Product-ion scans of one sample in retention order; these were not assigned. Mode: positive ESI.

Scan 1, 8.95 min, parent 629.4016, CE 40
69.930:3
69.935:2
185.042:1
203.053:2
300.947:2
300.987:2
323.146:2
417.224:8
443.242:2
457.260:1
471.266:2
485.286:2
486.292:1
499.302:2
513.317:1
514.326:1
553.314:2
569.344:55
570.347:6
611.398:1
629.401:100

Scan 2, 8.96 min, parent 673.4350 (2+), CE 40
95.086:9
104.107:16
146.982:50
158.913:12
176.924:22
184.074:12
203.008:19
213.623:14
213.644:100
213.668:38
226.900:30
244.912:12
250.959:13
262.082:13
282.926:17
300.938:35
300.982:25
350.913:15
461.204:21
483.247:21
502.330:12
524.175:29
542.323:51
606.212:48
627.279:27
745.470:14
804.556:41
805.551:15

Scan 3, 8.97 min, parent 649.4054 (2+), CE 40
104.107:6
118.920:4
125.000:15
136.931:16
154.942:16
163.015:4
172.952:8
184.074:100
192.957:5
210.968:12
221.617:5
228.978:6
300.951:6
319.195:20
337.204:13
455.187:24
462.205:4
473.198:80
474.197:8
487.216:5
502.330:30
503.330:6
516.237:6
599.499:6
618.880:7
638.249:6
782.570:17
783.580:5

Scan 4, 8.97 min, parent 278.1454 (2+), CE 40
55.055:13
67.055:54
69.071:15
79.055:11
81.070:76
83.086:12
93.070:25
95.086:72
107.086:20
109.101:48
121.101:24
123.117:29
131.002:26
135.117:22
137.133:13
145.101:11
147.031:15
149.012:15
149.132:17
156.036:11
161.133:10
163.148:17
173.132:12
177.164:12
213.636:12
243.211:41
261.221:81
278.146:100

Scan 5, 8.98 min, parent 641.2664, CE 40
86.097:3
124.938:11
142.948:6
268.980:5
286.990:100
287.992:2
300.966:9
305.001:7
461.202:8
641.268:46

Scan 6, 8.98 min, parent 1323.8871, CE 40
93.071:3
95.086:9
119.086:2
133.102:3
146.982:49
186.970:2
198.088:3
300.967:14
337.274:4
396.949:2
483.249:9
542.322:62
621.486:9
711.125:2
745.478:28
804.551:100
804.723:2
805.549:4
806.560:6
807.554:3
877.201:2
1261.437:2
1323.888:18

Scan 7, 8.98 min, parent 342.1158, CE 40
60.958:1
88.953:6
181.050:1
283.262:1
296.189:1
300.957:3
310.203:1
312.183:2
314.198:9
342.116:100

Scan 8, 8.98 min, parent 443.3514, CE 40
55.055:3
67.055:3
69.071:5
79.055:4
81.070:12
83.086:4
93.070:6
95.086:10
97.065:3
105.070:5
107.086:7
109.102:7
119.086:3
121.101:5
123.117:3
133.101:6
135.117:4
145.102:5
147.117:5
149.133:3
157.102:5
159.117:5
175.112:5
285.185:3
300.977:3
375.250:5
425.342:10
443.349:100

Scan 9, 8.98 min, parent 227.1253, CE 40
90.977:100
158.964:17
227.123:18

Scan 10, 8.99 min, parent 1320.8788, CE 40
95.086:6
109.102:4
132.821:4
146.982:30
216.276:10
228.155:4
228.891:4
300.953:6
300.987:5
376.898:4
428.651:4
472.276:4
745.477:36
804.550:100
805.559:18

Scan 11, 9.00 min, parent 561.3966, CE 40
62.982:3
88.998:1
90.977:4
104.993:10
116.993:3
119.008:2
135.003:1
136.931:1
137.019:5
147.003:2
154.942:2
177.014:1
189.014:1
207.025:1
220.934:3
259.079:41
281.061:13
288.922:5
299.071:39
300.969:2
319.194:2
325.211:12
337.205:1
385.221:2
456.191:2
473.196:1
474.201:3
561.397:100

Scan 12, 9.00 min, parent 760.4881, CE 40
60.082:3
86.097:20
125.000:17
184.073:100
457.232:2

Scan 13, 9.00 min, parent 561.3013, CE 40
62.982:6
88.998:4
90.977:13
104.993:20
116.993:8
119.008:4
135.003:4
136.931:4
137.019:11
147.002:6
154.942:3
172.953:2
189.013:2
207.024:4
220.935:8
259.079:100
281.061:25
288.922:15
299.071:94
300.960:7
319.194:3
325.211:26
337.205:3
385.217:3
456.190:3
474.203:9
502.327:3
561.299:96

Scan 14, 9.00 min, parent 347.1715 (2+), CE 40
57.071:8
71.086:5
73.029:4
85.102:3
95.086:4
97.029:3
98.976:5
112.991:3
131.002:18
147.031:11
149.012:10
156.036:6
158.996:4
191.023:5
203.023:3
213.776:10
217.038:3
219.053:3
228.057:5
266.146:10
266.647:3
293.054:11
300.972:2
311.065:4
313.205:3
319.231:3
334.206:5
347.172:100

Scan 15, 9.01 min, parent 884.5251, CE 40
71.073:15
86.097:71
145.901:12
146.981:85
245.018:20
284.019:14
300.969:100
525.284:25
526.292:13
564.306:13
613.371:18
709.591:41
737.362:15
796.431:49
884.517:24

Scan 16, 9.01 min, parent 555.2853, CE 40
56.966:10
98.976:47
110.976:4
112.991:32
116.986:9
124.991:4
131.002:21
143.002:5
149.012:6
158.997:32
170.997:3
173.012:7
177.007:12
185.013:3
191.024:4
199.028:8
209.013:3
215.836:8
219.018:6
237.029:3
275.044:22
293.054:31
311.065:5
319.194:41
337.205:29
351.221:4
379.214:11
555.290:100

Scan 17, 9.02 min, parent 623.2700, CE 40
120.957:9
138.968:28
150.969:3
152.984:3
164.985:3
166.963:5
170.995:9
180.978:23
192.980:9
194.995:6
206.994:25
209.011:5
213.005:5
225.004:5
243.996:3
300.963:21
315.036:81
333.048:11
346.339:3
359.190:8
364.884:3
401.197:100
402.203:6
413.200:10
577.266:93
578.268:6
585.236:3

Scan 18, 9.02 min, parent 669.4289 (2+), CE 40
95.085:9
98.976:40
104.107:21
112.991:27
125.000:33
131.002:13
158.997:33
163.015:21
177.007:11
184.074:71
199.027:10
213.562:23
213.588:17
293.055:17
300.961:11
319.195:67
320.198:10
337.205:48
338.206:10
369.677:9
502.329:86
503.333:22
504.338:8
528.807:23
529.307:14
555.284:44
556.289:11
669.426:100

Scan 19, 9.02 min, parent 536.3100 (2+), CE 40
81.071:7
95.086:7
97.029:4
98.976:6
112.991:5
124.938:21
131.002:17
142.948:6
147.031:13
149.012:12
156.036:9
158.996:6
181.995:69
197.120:4
203.023:3
213.534:4
213.573:7
278.146:22
278.649:5
293.054:6
319.194:10
337.205:7
358.622:4
455.285:4
461.204:93
462.206:5
479.212:6
536.316:100

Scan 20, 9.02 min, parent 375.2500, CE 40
300.969:1
375.251:100

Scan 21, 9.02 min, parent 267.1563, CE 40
56.965:2
57.070:2
58.066:1
69.070:1
95.086:2
104.107:2
109.101:2
181.050:1
267.156:100

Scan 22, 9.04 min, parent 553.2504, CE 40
124.938:13
142.948:2
198.974:100
215.223:4
216.985:8
276.229:3
300.230:7
461.203:6
553.251:76

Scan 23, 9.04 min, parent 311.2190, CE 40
51.047:1
55.055:1
57.071:1
67.055:1
69.071:1
81.071:1
83.086:1
84.960:1
95.086:1
136.971:1
142.939:2
179.856:1
202.061:1
228.878:1
233.224:1
300.962:2
311.219:100

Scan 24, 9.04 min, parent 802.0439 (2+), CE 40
125.000:29
146.982:9
162.946:7
163.015:24
180.958:11
184.074:14
198.969:6
300.969:26
319.194:29
337.205:21
443.253:10
502.331:100
503.332:24
504.342:9
521.302:7
599.504:11
661.425:23
661.929:19
662.429:18
712.861:9
743.461:9
802.044:37
820.518:15
821.525:6
944.505:9
1100.762:24
1101.757:18
1102.765:17

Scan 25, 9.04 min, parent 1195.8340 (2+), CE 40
187.525:6
197.799:5
213.900:100
258.870:8
300.943:11
300.983:15
302.996:7
323.750:6
332.424:6
344.787:6
366.993:6
368.748:6
684.483:7
745.476:9
804.547:32
805.555:9
806.557:8
1195.829:11
1462.054:9
2218.200:9

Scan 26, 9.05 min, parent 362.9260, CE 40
56.965:3
84.960:31
89.060:2
90.977:100
96.984:3
158.964:53
215.039:5
215.077:5
226.952:41
262.147:2
280.159:8
281.161:2
300.963:3
312.163:3
314.179:4
316.194:13
317.197:6
330.176:2
332.191:5
333.193:2
334.205:59
335.209:30
348.220:3
352.215:4

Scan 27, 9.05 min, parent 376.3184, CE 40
57.071:1
300.976:1
376.318:100

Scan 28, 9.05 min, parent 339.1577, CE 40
55.055:2
56.965:4
57.071:1
67.055:2
69.070:2
81.070:2
83.086:1
84.960:27
85.964:2
95.086:2
102.970:2
109.101:1
128.002:2
142.939:40
289.168:1
291.183:3
293.198:10
300.947:2
300.989:1
309.193:10
310.205:4
311.209:50
312.209:2
325.224:2
326.176:1
329.220:3
339.157:100

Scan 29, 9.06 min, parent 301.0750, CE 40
216.014:7
216.051:20
216.085:7
245.080:7
301.078:100

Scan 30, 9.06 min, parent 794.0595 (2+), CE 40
215.267:45
484.324:100
632.561:31

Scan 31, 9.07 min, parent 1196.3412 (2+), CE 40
221.610:36
221.632:26
221.695:17
300.906:25
300.968:100
301.029:17
579.054:19
640.484:21
804.552:91
805.552:46
806.564:53
1827.981:18
2051.299:19

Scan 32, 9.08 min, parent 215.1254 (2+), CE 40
66.929:4
74.097:6
84.960:7
87.932:3
95.085:5
128.070:4
131.085:3
145.101:5
157.026:4
158.928:8
173.132:5
183.064:5
186.970:4
215.125:100
218.275:10
218.310:4
221.616:8
221.639:5
233.359:3
300.979:4
321.245:3

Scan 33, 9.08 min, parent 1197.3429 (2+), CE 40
165.655:7
178.534:7
214.310:100
250.478:7
290.883:7
300.974:25
353.389:6
417.018:6
432.365:6
562.022:6
745.474:8
746.482:9
804.555:30
805.550:25
806.562:31
807.560:10
1116.782:7
1193.119:7
1588.122:10
1589.136:7

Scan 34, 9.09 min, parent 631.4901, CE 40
81.070:2
300.950:5
301.002:2
319.227:2
571.361:9
585.534:3
631.497:100

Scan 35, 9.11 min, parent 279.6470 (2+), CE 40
67.055:28
69.071:17
81.070:36
83.086:12
86.097:17
95.086:35
104.107:20
109.102:21
112.991:12
129.524:30
138.530:17
148.532:21
149.023:19
157.538:29
184.074:26
201.047:18
213.898:10
219.057:18
232.928:11
240.100:22
244.214:16
245.226:11
262.225:32
263.237:21
270.642:11
279.647:100
319.195:19
337.206:13

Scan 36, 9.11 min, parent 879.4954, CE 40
124.938:7
142.949:4
213.895:3
213.920:24
268.980:8
286.990:100
300.951:5
305.001:5
437.203:3
461.204:6
879.497:41

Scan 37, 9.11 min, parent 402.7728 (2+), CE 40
57.071:5
69.071:4
71.086:3
83.086:2
86.097:8
90.977:3
123.044:100
125.000:3
137.059:3
163.016:3
214.586:3
303.217:6
321.227:17
322.231:3
335.243:2
339.237:3
502.329:13
503.333:3

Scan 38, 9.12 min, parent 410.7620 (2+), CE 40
67.055:4
71.074:6
71.953:2
81.070:5
83.086:3
86.097:41
95.086:4
98.985:2
110.976:3
125.000:13
162.947:3
163.016:14
180.958:5
184.074:5
198.969:3
216.173:4
270.642:5
319.194:100
320.198:16
321.211:4
337.205:63
338.209:11
339.220:5
351.221:6
443.255:4
502.329:68
503.333:18
504.344:7

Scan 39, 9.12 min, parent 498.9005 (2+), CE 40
81.070:4
90.977:86
95.086:4
124.938:90
142.948:20
144.102:9
158.964:45
167.980:70
176.993:4
185.990:33
198.974:5
226.951:100
236.149:70
237.153:7
294.938:5
300.970:22
313.274:4
319.194:8
337.205:8
362.927:6
437.204:26
438.207:8
455.215:13
456.218:4
467.349:20
480.369:13
485.359:4
713.994:6

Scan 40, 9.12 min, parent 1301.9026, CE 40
98.985:4
104.107:15
125.000:20
184.073:100
520.340:17
782.569:28
783.580:3
1301.904:9

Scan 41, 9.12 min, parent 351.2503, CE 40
56.966:17
71.953:3
90.977:8
110.976:5
128.986:3
215.237:2
282.903:4
319.194:100
320.198:12
337.205:78
338.209:10
351.255:28

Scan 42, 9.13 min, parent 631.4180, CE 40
95.086:8
240.730:7
300.944:29
300.987:22
419.241:11
456.081:8
571.360:100

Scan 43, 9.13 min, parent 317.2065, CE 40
56.966:1
62.982:36
88.911:1
104.992:3
151.041:1
300.968:4
317.207:100

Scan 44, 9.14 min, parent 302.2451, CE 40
216.017:1
302.245:100

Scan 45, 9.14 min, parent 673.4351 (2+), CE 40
104.107:100
109.102:8
125.000:14
146.982:45
184.074:17
203.008:23
206.055:8
221.600:11
221.621:15
221.680:7
262.082:31
300.953:20
305.263:7
337.272:8
347.202:7
483.246:32
502.328:22
503.335:12
504.332:9
542.321:54
543.324:13
621.475:10
622.882:7
745.474:23
746.478:11
804.551:47
805.552:25
806.557:7

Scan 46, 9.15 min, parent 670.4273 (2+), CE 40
95.086:6
104.107:100
125.000:14
136.931:5
154.942:4
162.947:7
163.015:12
180.957:12
184.073:9
198.968:9
216.669:6
319.194:23
337.205:16
371.180:5
443.254:5
473.198:8
502.330:41
503.332:7
530.308:15
530.811:7
558.286:5
599.504:6
670.427:59
682.276:4
838.527:10
956.509:5
1236.749:12
1237.752:7

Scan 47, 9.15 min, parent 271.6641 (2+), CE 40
55.055:7
67.055:16
69.071:7
81.070:15
86.097:12
95.086:11
104.107:56
109.101:5
121.536:13
124.999:6
130.541:11
135.003:10
140.543:25
149.549:100
150.050:21
150.547:7
156.557:20
158.555:11
161.056:6
182.990:6
184.074:8
214.007:16
240.100:16
242.064:6
280.080:18
280.665:6
298.090:7
321.227:11

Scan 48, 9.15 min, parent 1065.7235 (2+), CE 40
146.982:29
162.383:13
300.954:100
300.996:29
484.249:15
529.765:13
542.316:17
543.323:16
545.333:14
709.837:39
804.551:20
805.546:19
806.564:24
1812.890:14

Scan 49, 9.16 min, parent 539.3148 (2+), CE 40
81.071:2
86.097:15
95.086:2
104.107:86
105.111:3
125.000:4
136.931:3
154.942:2
162.947:3
163.016:2
180.957:5
184.074:7
198.969:2
210.969:2
217.344:2
240.100:2
319.194:8
337.205:4
455.187:2
473.197:4
502.330:7
509.777:6
510.279:2
539.316:100
558.288:2
974.523:4
975.525:2

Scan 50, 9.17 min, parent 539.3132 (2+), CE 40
81.070:3
86.097:17
104.107:100
105.111:2
125.000:4
136.931:3
154.942:2
162.947:3
163.016:2
180.958:6
184.074:8
198.968:2
210.969:3
216.844:2
240.099:3
319.194:10
337.205:5
455.188:2
473.197:5
502.330:8
509.777:8
510.278:4
539.315:94
558.286:3
974.517:5
975.525:2

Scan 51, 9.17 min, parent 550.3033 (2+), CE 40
86.097:12
104.107:100
105.111:3
146.982:3
162.947:2
180.957:3
203.008:13
262.082:6
319.194:14
337.205:9
502.330:5
550.298:4
557.135:3
558.287:4
601.162:5
660.233:2
893.401:22
894.405:6
996.497:5

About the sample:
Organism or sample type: Triticum aestivum
Mass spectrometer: Thermo Q Exactive HF-X Orbitrap
Extract: 80% methanol
Material: grain
Method: positive polarity, C18
Strain: Zhengmai 7698
Sample: cultivar: ZM7698; sample source: wheat grains
Data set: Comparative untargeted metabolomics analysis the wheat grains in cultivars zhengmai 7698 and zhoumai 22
